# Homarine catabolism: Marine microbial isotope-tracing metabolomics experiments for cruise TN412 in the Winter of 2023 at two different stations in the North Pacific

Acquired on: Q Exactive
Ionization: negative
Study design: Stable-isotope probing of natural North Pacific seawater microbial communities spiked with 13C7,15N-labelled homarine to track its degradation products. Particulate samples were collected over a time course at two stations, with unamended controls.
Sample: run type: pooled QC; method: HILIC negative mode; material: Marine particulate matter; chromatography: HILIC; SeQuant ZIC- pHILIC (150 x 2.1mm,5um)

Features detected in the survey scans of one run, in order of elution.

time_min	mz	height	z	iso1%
2.21	249.045	2.8e4	-	-
2.23	93.000	1.5e5	-	-
2.23	283.119	1.3e5	-	-
2.23	180.033	7.8e4	-	-
2.23	229.156	4.3e4	-	-
2.24	183.102	9.5e4	-	-
2.24	375.130	7.7e4	-	-
2.24	61.003	7.5e4	-	-
2.24	215.092	6.6e4	-	-
2.24	250.037	5.2e4	-	-
2.24	227.005	4.1e4	-	-
2.24	212.016	3.9e4	-	-
2.24	287.129	3.7e4	-	-
2.26	61.005	8.3e4	-	-
2.26	283.630	4.6e4	-	-
2.26	155.071	3.6e4	-	-
2.27	225.161	1.5e5	-	-
2.27	305.124	1.2e5	-	-
2.27	163.039	7.2e4	-	-
2.29	157.086	1.8e5	-	-
2.29	213.043	1.6e5	-	-
2.29	241.072	5.9e4	-	-
2.29	159.102	5.7e4	-	-
2.29	171.066	5.5e4	-	-
2.29	199.097	4.6e4	-	-
2.29	201.076	4.4e4	-	-
2.29	337.151	3.6e4	-	-
2.30	245.103	1.8e5	-	-
2.30	215.118	1.8e5	-	-
2.30	431.244	1.4e5	-	-
2.30	173.118	1.3e5	-	-
2.30	199.105	1.3e5	-	-
2.30	143.071	1.2e5	-	-
2.30	398.210	1.1e5	-	-
2.30	185.081	7.7e4	-	-
2.30	379.116	7.5e4	-	-
2.30	71.013	6.4e4	-	-
2.30	139.006	5.4e4	-	-
2.30	169.050	4.1e4	-	-
2.32	98.955	1.4e5	-	-
2.32	199.061	1.1e5	-	-
2.32	208.110	8.8e4	-	-
2.32	135.970	8.5e4	-	-
2.32	122.071	5.9e4	-	-
2.32	207.102	5.8e4	-	-
2.33	169.098	1.8e5	-	-
2.33	718.762	5.6e4	-	-
2.35	94.992	6.5e4	-	-
2.36	61.004	8.6e4	-	-
2.38	61.017	1.3e5	-	-
2.38	212.877	4.7e4	-	-
2.38	211.277	4.5e4	-	-
2.39	417.976	5.3e4	-	-
2.41	85.028	1.8e5	-	-
2.41	132.056	4.1e4	-	-
2.46	265.130	5.4e4	-	-
2.50	239.113	3.3e4	-	-
2.53	209.045	7.3e4	-	-
2.53	91.029	5.7e4	-	-
2.53	157.011	4.9e4	-	-
2.53	92.024	4.8e4	-	-
2.55	94.029	6.5e4	-	-
2.55	82.029	3.8e4	-	-
2.56	111.019	5.2e4	-	-
2.58	141.001	8.8e4	-	-
2.58	103.998	5.6e4	-	-
2.58	148.025	4.6e4	-	-
2.58	250.037	3.6e4	-	-
2.59	117.018	4.8e4	-	-
2.59	559.815	4.2e4	-	-
2.61	61.017	1.5e5	-	-
2.61	211.277	4.7e4	-	-
2.62	154.087	5.4e4	-	-
2.62	101.023	4.6e4	-	-
2.62	170.028	2.5e4	-	-
2.64	164.899	4.9e4	-	-
2.64	115.003	4.4e4	-	-
2.64	473.283	4.2e4	-	-
2.65	107.035	1.1e5	-	-
2.65	145.970	3.3e4	-	-
2.67	162.902	6.9e4	-	-
2.69	143.071	3.6e4	-	-
2.70	61.027	7.8e4	-	-
2.72	206.163	3.9e4	-	-
2.72	226.993	3.0e4	-	-
2.72	239.113	3.0e4	-	-
2.75	157.086	5.2e4	-	-
2.76	61.004	6.3e4	-	-
2.78	141.000	1.1e5	-	-
2.79	61.036	1.0e5	-	-
2.81	96.976	3.9e4	-	-
2.81	124.032	2.6e4	-	-
2.82	377.983	5.6e4	-	-
2.87	145.970	4.1e4	-	-
2.87	154.998	3.9e4	-	-
2.88	156.996	9.6e4	-	-
2.88	78.918	3.8e4	-	-
2.90	141.000	9.5e4	-	-
2.90	82.953	3.8e4	-	-
2.91	61.004	5.7e4	-	-
2.95	123.901	7.1e4	-	-
2.95	96.008	3.6e4	-	-
2.98	311.169	4.1e4	-	-
3.01	325.184	3.6e4	-	-
3.02	339.904	2.0e5	-	-
3.02	116.933	1.3e5	-	-
3.02	109.010	5.4e4	-	-
3.02	250.037	3.3e4	-	-
3.04	61.027	6.9e4	-	-
3.05	214.081	1.9e5	-	-
3.05	91.029	7.1e4	-	-
3.05	560.876	6.5e4	-	-
3.05	152.986	6.3e4	-	-
3.05	92.024	5.3e4	-	-
3.05	95.024	4.5e4	-	-
3.05	112.985	4.5e4	-	-
3.05	140.977	4.5e4	-	-
3.05	401.371	2.8e4	-	-
3.07	210.059	1.6e5	-	-
3.07	120.056	5.2e4	-	-
3.08	82.960	5.3e4	-	-
3.08	221.154	3.6e4	-	-
3.10	141.001	1.4e5	-	-
3.11	61.017	1.2e5	-	-
3.14	211.277	4.3e4	-	-
3.14	94.992	3.5e4	-	-
3.16	72.008	4.1e4	-	-
3.16	100.039	3.0e4	-	-
3.18	96.987	5.1e4	-	-
3.18	228.070	3.9e4	-	-
3.19	125.035	6.7e4	-	-
3.19	71.013	5.9e4	-	-
3.19	87.008	4.5e4	-	-
3.21	311.169	5.2e4	-	-
3.22	212.877	5.0e4	-	-
3.22	283.630	4.7e4	-	-
3.22	226.985	3.9e4	-	-
3.22	99.044	3.5e4	-	-
3.24	61.027	7.9e4	-	-
3.24	117.018	4.0e4	-	-
3.25	124.990	1.7e5	-	-
3.25	96.959	1.4e5	-	-
3.25	148.112	6.3e4	-	-
3.25	250.036	4.5e4	-	-
3.28	61.005	7.9e4	-	-
3.28	82.029	6.6e4	-	-
3.28	91.029	6.4e4	-	-
3.28	824.726	6.1e4	-	-
3.28	95.975	5.5e4	-	-
3.30	101.980	5.8e4	-	-
3.31	143.070	4.3e4	-	-
3.34	233.103	8.7e4	-	-
3.34	250.037	3.3e4	-	-
3.36	157.086	3.5e4	-	-
3.37	221.154	5.7e4	-	-
3.40	101.023	4.6e4	-	-
3.42	127.003	5.4e4	-	-
3.42	171.102	3.1e4	-	-
3.44	325.185	3.7e4	-	-
3.45	209.045	8.5e4	-	-
3.45	238.128	5.5e4	-	-
3.45	124.001	4.5e4	-	-
3.47	186.113	5.2e4	-	-
3.47	226.978	3.8e4	-	-
3.47	239.107	3.3e4	-	-
3.47	239.113	3.1e4	-	-
3.48	117.055	4.5e4	-	-
3.51	107.035	1.5e5	-	-
3.51	61.017	1.3e5	-	-
3.51	61.004	9.1e4	-	-
3.51	473.283	5.9e4	-	-
3.51	227.202	3.5e4	-	-
3.51	115.003	3.1e4	-	-
3.53	61.027	7.8e4	-	-
3.53	103.998	6.5e4	-	-
3.54	82.029	4.7e4	-	-
3.54	107.043	3.9e4	-	-
3.56	293.176	7.1e4	-	-
3.56	95.975	2.9e4	-	-
3.57	99.044	2.7e4	-	-
3.59	151.039	5.0e4	-	-
3.60	72.008	4.5e4	-	-
3.63	221.154	4.4e4	-	-
3.63	718.761	2.9e4	-	-
3.65	61.010	4.1e4	-	-
3.66	141.001	9.9e4	-	-
3.66	88.039	4.4e4	-	-
3.68	61.027	7.7e4	-	-
3.68	265.130	5.0e4	-	-
3.71	91.029	1.5e5	-	-
3.71	132.056	1.4e5	-	-
3.71	92.024	6.7e4	-	-
3.71	123.055	5.2e4	-	-
3.71	121.051	4.7e4	-	-
3.71	78.918	4.3e4	-	-
3.71	145.970	2.7e4	-	-
3.73	129.055	6.9e4	-	-
3.73	184.967	5.4e4	-	-
3.73	417.975	4.5e4	-	-
3.73	239.113	4.2e4	-	-
